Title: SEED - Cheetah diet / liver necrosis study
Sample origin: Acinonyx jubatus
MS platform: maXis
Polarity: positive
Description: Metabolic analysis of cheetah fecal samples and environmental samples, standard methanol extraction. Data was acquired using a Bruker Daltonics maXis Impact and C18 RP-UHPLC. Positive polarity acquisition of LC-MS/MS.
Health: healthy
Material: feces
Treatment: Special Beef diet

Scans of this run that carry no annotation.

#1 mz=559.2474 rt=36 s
# mz,Abundance
97.0277,110
115.0386,118
133.0493,293
157.0480,137
201.0872,85
210.0469,82
223.1064,170
227.1031,82
231.1335,442
344.1830,999
345.1847,209
431.2122,107
476.2251,867
477.2259,180

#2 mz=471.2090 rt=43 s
# mz,Abundance
132.0655,140
133.0666,33
138.0546,34
161.0701,55
166.0489,41
195.0765,637
196.0799,64
223.0715,999
224.0765,163
232.1472,52
260.1306,28
294.1452,86
322.1403,79

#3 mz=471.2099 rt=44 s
# mz,Abundance
132.0678,105
166.0520,63
167.0818,39
195.0757,696
196.0822,71
223.0723,999
224.0736,235
232.1415,57
292.1329,39
294.1460,116
295.1511,60
298.1089,36
322.1420,92

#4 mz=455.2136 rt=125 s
# mz,Abundance
116.0716,103
122.0595,37
161.0704,28
167.0830,27
179.0826,24
195.0768,755
196.0800,68
213.0857,33
223.0719,999
224.0753,106
232.1420,39
260.1371,23
294.1431,70
322.1391,70

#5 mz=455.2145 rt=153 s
# mz,Abundance
116.0715,150
122.0613,42
161.0697,45
166.0520,21
179.0817,25
195.0765,692
196.0788,90
213.0877,32
223.0715,999
224.0747,181
230.1143,42
294.1439,113
322.1388,73
323.1425,29

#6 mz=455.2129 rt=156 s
# mz,Abundance
70.0637,69
116.0712,271
135.0693,53
136.0754,207
143.1165,79
195.0764,804
196.0788,63
223.0714,999
224.0768,190
225.0788,55
229.1547,45
251.1023,108
294.1453,123
322.1371,53

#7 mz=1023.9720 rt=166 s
# mz,Abundance
295.1301,121
408.1781,999
409.1805,177
495.2082,65
838.4698,64
861.4163,233
861.9202,253
862.4211,161
862.9269,72
884.3609,79
942.4378,150
942.9425,156
943.4462,87
1023.9683,140

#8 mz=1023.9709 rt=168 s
# mz,Abundance
138.0543,112
295.1310,196
366.1403,104
408.1754,999
409.1795,254
495.2149,99
861.4142,336
861.9178,254
862.4241,113
884.3723,86
942.4452,146
942.9559,120
943.4430,107
1023.9632,106

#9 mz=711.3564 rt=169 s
# mz,Abundance
86.0603,124
173.0940,68
201.0874,114
242.1502,101
295.1287,664
296.1320,81
408.1765,999
409.1800,215
417.7421,76
423.2628,99
495.2119,146
510.2944,122
630.3283,204
630.8289,122

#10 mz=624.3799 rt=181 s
# mz,Abundance
126.0551,22
195.1133,26
203.1030,53
300.1558,130
393.9705,30
397.2085,227
398.2114,44
455.9889,22
475.9922,27
477.9915,47
540.0061,115
558.0179,43
622.0294,999

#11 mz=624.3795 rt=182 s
# mz,Abundance
203.1024,33
300.1558,90
393.9702,25
397.2084,154
398.2119,36
455.9868,25
475.9919,22
477.9893,42
540.0061,121
558.0175,36
622.0287,999

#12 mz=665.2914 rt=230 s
# mz,Abundance
157.0953,145
167.0831,190
185.0919,397
186.0969,136
187.0876,144
187.1081,192
221.1289,306
231.1697,147
263.1375,168
266.1525,359
284.1608,199
415.2560,999
416.2569,254
622.0280,341

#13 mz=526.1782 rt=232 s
# mz,Abundance
369.1753,48
387.1850,100
388.1888,27
405.1950,84
423.2078,42
443.1402,24
467.1411,31
485.1517,543
486.1566,126
487.1552,36
503.1621,999
504.1658,223
505.1624,105
521.1714,37

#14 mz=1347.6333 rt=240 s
# mz,Abundance
351.2337,59
462.2694,82
476.2476,518
477.2508,160
478.2597,96
480.2689,63
494.2583,597
495.2616,169
512.2672,999
513.2707,240
514.2777,127
1023.5322,165
1024.5309,96
1025.5411,70

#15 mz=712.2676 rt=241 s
# mz,Abundance
173.1264,32
201.1243,27
229.1242,23
498.2211,26
534.2532,87
536.2450,67
550.1635,27
550.2155,562
551.2161,155
552.2253,50
554.2474,63
556.2522,32
568.2239,114
712.2679,999

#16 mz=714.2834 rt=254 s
# mz,Abundance
243.1074,8
411.2566,8
522.2230,6
534.2275,6
536.2679,26
537.2648,11
552.2321,71
553.2337,23
554.2412,8
573.3057,13
698.3163,44
699.3188,13
700.3190,7
714.2830,999

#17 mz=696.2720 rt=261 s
# mz,Abundance
148.0054,10
433.1835,5
500.2434,8
516.2137,14
518.2549,49
519.2600,13
534.2207,181
535.2242,54
536.2223,19
537.2210,7
576.2336,12
680.3110,15
681.3085,8
696.2735,999

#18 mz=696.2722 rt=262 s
# mz,Abundance
148.0046,19
187.0595,11
423.0843,25
434.1941,10
497.0778,25
518.2571,55
534.2198,170
535.2206,77
536.2209,21
557.1060,12
576.2343,13
680.3036,20
681.3172,13
696.2734,999

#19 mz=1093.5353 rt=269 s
# mz,Abundance
460.2509,324
464.2831,999
465.2883,383
466.2912,105
478.2626,572
479.2661,172
482.2929,274
483.2974,125
496.2689,185
500.3050,266
514.2824,605
515.2903,107
1013.5752,224
1014.5894,178

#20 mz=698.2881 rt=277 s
# mz,Abundance
229.0719,6
518.2287,25
519.2261,6
536.2358,54
537.2400,19
538.2532,10
578.2548,10
698.2889,999

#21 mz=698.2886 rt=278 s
# mz,Abundance
243.1345,7
343.1608,9
353.2458,11
518.2214,42
519.2254,7
536.2394,56
537.2295,22
538.2383,11
554.2454,10
578.2576,15
579.2620,9
649.3229,19
657.1588,7
698.2881,999

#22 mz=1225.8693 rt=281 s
# mz,Abundance
337.2545,37
355.2639,893
356.2669,234
357.2701,34
373.2747,999
374.2784,249
375.2806,45
391.2850,208
392.2878,62
799.5707,48
800.5728,27
817.5833,96
818.5853,51

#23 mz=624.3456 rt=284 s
# mz,Abundance
393.9706,27
455.9893,21
475.9940,31
477.9904,42
540.0069,119
558.0176,45
622.0289,999

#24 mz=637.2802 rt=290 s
# mz,Abundance
299.1378,609
301.1551,207
326.1276,230
327.1354,419
373.1263,218
390.1186,164
399.1537,176
411.1546,186
427.1521,999
428.1502,287
429.1662,907
431.1782,144
496.1844,140
514.2084,248

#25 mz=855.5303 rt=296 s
# mz,Abundance
251.1313,57
355.2636,52
373.2761,36
409.1507,68
447.2724,999
448.2744,303
449.2827,42
453.2562,26
463.2310,26
465.2523,66
466.2556,30
483.2636,113
484.2734,32
855.5312,759

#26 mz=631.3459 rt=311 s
# mz,Abundance
285.1200,56
299.1385,129
427.1636,62
485.1245,51
514.2089,48
534.2263,71
631.3438,999

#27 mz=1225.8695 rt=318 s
# mz,Abundance
355.2643,642
356.2674,170
357.2704,21
373.2748,999
374.2781,314
375.2809,43
391.2851,95
392.2887,24
781.5627,32
799.5729,104
800.5761,54
817.5831,333
818.5867,186
819.5892,49

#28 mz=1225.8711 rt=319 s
# mz,Abundance
355.2643,637
356.2675,171
357.2707,21
373.2749,999
374.2781,304
375.2810,41
391.2852,90
392.2884,24
781.5624,31
799.5726,99
800.5760,53
817.5828,327
818.5864,181
819.5897,48

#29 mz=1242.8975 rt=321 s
# mz,Abundance
355.2637,455
356.2679,119
373.2752,999
374.2775,278
391.2867,155
426.3213,843
427.3262,230
431.2775,696
432.2802,96
799.5740,64
817.5839,415
818.5872,188
839.5634,225
840.5700,78

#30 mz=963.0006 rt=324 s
# mz,Abundance
129.0541,324
147.0675,121
331.0975,126
423.3581,262
441.3715,268
445.1299,149
481.0860,112
491.2419,162
491.7402,181
500.2448,161
507.1341,999
508.1363,230
523.0971,116
720.4340,124

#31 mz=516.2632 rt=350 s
# mz,Abundance
148.0049,67
411.2218,173
412.2192,71
429.2320,559
430.2367,91
447.1904,46
447.2427,866
448.2487,205
465.2504,999
466.2576,303
467.2636,48
475.2317,53
483.2600,50
493.2377,50

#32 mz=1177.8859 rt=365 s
# mz,Abundance
339.2691,58
357.2797,999
358.2830,261
359.2862,35
375.2902,184
376.2939,51
393.3011,22
767.5828,27
785.5929,140
786.5961,75
787.5994,22

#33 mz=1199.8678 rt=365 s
# mz,Abundance
357.2787,21
413.2671,47
415.2824,999
416.2858,249
417.2891,41
433.2930,136
434.2961,37
807.5743,185
808.5776,98
809.5800,28

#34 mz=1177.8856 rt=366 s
# mz,Abundance
339.2695,65
340.2717,24
355.2626,23
357.2797,999
358.2835,295
359.2864,35
373.2740,24
375.2910,155
376.2942,43
767.5806,20
785.5949,93
786.5969,53

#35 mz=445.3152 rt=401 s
# mz,Abundance
137.1353,25
166.0938,24
293.1686,26
402.1982,245
403.2031,78
420.2092,400
421.2110,107
424.2019,25
438.2205,43
439.2293,26
445.3140,999

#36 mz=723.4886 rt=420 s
# mz,Abundance
355.2658,156
356.2362,39
723.4860,999

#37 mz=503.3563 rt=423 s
# mz,Abundance
415.2543,28
433.2632,104
451.2714,84
501.3446,35
503.3569,999

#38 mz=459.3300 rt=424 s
# mz,Abundance
107.0856,41
457.3240,157
459.3304,999

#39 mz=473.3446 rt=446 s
# mz,Abundance
165.0896,63
473.3463,999

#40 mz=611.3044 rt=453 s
# mz,Abundance
279.1954,50
283.2613,49
611.3069,999

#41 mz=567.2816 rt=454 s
# mz,Abundance
311.2975,52
567.2812,999

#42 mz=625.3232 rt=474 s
# mz,Abundance
331.9543,21
393.9717,26
415.9705,23
455.9926,26
475.9943,33
477.9904,53
540.0059,135
541.0087,22
558.0142,45
622.0294,999
623.0309,258
625.3214,48

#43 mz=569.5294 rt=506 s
# mz,Abundance
61.0136,56
311.2946,61
317.2467,112
331.3115,53
551.5278,107
552.5211,49
569.5340,999

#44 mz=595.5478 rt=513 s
# mz,Abundance
113.0788,37
135.0837,38
157.0704,35
184.8941,43
251.1273,36
310.3111,176
311.3122,32
313.2953,48
327.3362,88
331.3069,51
343.2697,47
577.5412,189
578.5378,124
595.5504,999

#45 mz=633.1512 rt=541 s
# mz,Abundance
223.0652,28
268.0057,27
281.0544,29
283.2669,41
287.0073,26
299.0622,26
300.0636,34
355.0690,57
356.0743,46
357.0692,97
358.0699,46
359.0665,26
373.0985,44
633.1516,999

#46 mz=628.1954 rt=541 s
# mz,Abundance
223.0632,541
224.0666,155
225.0468,118
266.9985,155
281.0503,259
285.0106,230
286.0072,131
299.0632,293
341.0188,121
355.0702,999
356.0706,295
357.0693,171
359.0281,293
371.1000,253

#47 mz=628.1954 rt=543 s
# mz,Abundance
223.0631,584
224.0660,158
225.0441,186
281.0514,213
285.0099,410
286.0128,122
299.0618,486
300.0634,118
341.0168,110
355.0697,999
356.0714,434
357.0670,207
359.0273,196
371.1013,212

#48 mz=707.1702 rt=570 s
# mz,Abundance
223.0659,45
225.0612,29
268.9938,19
285.0121,40
299.0646,34
355.0687,56
356.0707,49
357.0683,51
358.0693,31
361.0273,32
371.1016,29
373.0946,23
432.0919,19
707.1697,999

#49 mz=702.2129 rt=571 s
# mz,Abundance
223.0631,479
225.0430,216
281.0518,234
285.0117,285
299.0630,479
341.0160,252
355.0693,999
356.0706,443
357.0669,271
359.0280,430
360.0277,163
371.1010,280
372.1003,164
429.0872,239

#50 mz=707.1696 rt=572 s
# mz,Abundance
223.0633,39
225.0592,27
283.0520,24
299.0625,31
300.0674,21
355.0700,48
356.0715,41
357.0679,90
358.0643,33
359.0283,21
361.0265,30
430.0875,22
431.0882,29
707.1693,999

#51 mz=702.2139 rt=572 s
# mz,Abundance
223.0652,495
225.0438,172
266.9998,134
281.0523,204
285.0097,280
299.0612,392
300.0632,124
341.0180,179
355.0699,999
356.0707,335
357.0657,247
359.0298,269
371.1026,255
429.0916,239

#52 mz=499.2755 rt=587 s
# mz,Abundance
184.8861,88
284.8131,63
381.2962,57
497.3864,70
499.2718,999

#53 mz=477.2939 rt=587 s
# mz,Abundance
147.1166,129
184.8889,62
195.0232,56
253.0432,999
254.0419,108
271.0535,62
309.1063,720
310.1023,58
365.1664,302
366.1712,112
462.2546,57
474.3505,100

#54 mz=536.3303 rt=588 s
# mz,Abundance
253.0425,440
281.2938,140
282.2797,999
283.2820,181
284.2879,63
299.3068,178
309.1061,424
365.1688,637
366.1715,113
383.1833,58
408.7888,59
421.2285,179
499.2733,303
500.2784,68

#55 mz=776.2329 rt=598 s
# mz,Abundance
73.0480,102
223.0634,248
225.0439,100
281.0482,192
285.0104,148
299.0624,331
341.0178,132
355.0707,999
356.0706,380
357.0689,207
359.0282,304
371.1012,308
429.0883,251
445.1176,105

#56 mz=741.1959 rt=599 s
# mz,Abundance
149.0448,344
167.0552,183
221.0856,185
225.0431,209
239.0956,263
281.0509,598
299.0615,999
300.0620,291
341.0175,249
355.0691,279
359.0287,397
360.0311,204
415.0338,358
429.0872,166

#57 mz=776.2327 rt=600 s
# mz,Abundance
223.0630,351
281.0522,206
285.0108,185
299.0627,494
300.0642,108
341.0175,138
355.0698,999
356.0705,411
357.0666,232
359.0285,382
360.0323,130
371.1023,404
372.1039,112
429.0909,188

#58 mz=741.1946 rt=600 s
# mz,Abundance
149.0461,318
167.0549,269
221.0856,233
225.0441,238
239.0955,160
281.0516,538
282.0551,227
299.0617,999
300.0631,267
341.0169,355
344.9770,246
355.0712,291
359.0294,610
415.0352,329

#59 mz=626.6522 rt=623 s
# mz,Abundance
190.9033,152
299.0638,74
540.0024,61
541.0143,144
542.0168,55
622.0331,58
623.0322,999
624.0289,683
625.0341,98

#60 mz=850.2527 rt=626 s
# mz,Abundance
223.0631,282
281.0509,127
285.0104,138
297.0840,103
299.0625,334
341.0194,153
355.0705,999
356.0698,383
357.0688,198
359.0287,266
371.1008,423
372.1012,186
429.0873,238
445.1196,112
